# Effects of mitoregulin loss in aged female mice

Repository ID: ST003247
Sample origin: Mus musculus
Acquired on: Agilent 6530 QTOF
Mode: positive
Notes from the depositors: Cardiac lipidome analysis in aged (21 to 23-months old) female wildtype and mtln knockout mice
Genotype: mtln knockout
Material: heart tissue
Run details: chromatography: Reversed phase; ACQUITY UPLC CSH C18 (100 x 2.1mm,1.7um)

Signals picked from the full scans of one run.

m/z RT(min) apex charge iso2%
241.222 17.58 3.7e3 1 -
242.284 17.60 4.7e3 1 -
132.139 17.60 2.8e3 - -
113.108 17.60 2.7e3 - -
305.156 17.63 4.9e3 - -
217.104 17.64 2.1e4 1 -
261.131 17.64 1.5e4 - -
226.951 17.64 7.8e3 - -
158.963 17.64 2.2e3 - -
365.107 17.65 4.9e3 - -
233.078 17.65 3.7e3 - -
430.916 17.65 2.5e3 - -
527.158 17.65 2.2e3 1 -
362.926 17.65 2.1e3 - -
566.889 17.65 2.0e3 - -
498.900 17.65 1.9e3 - -
146.165 17.66 4.8e3 1 -
277.105 17.66 2.5e3 - -
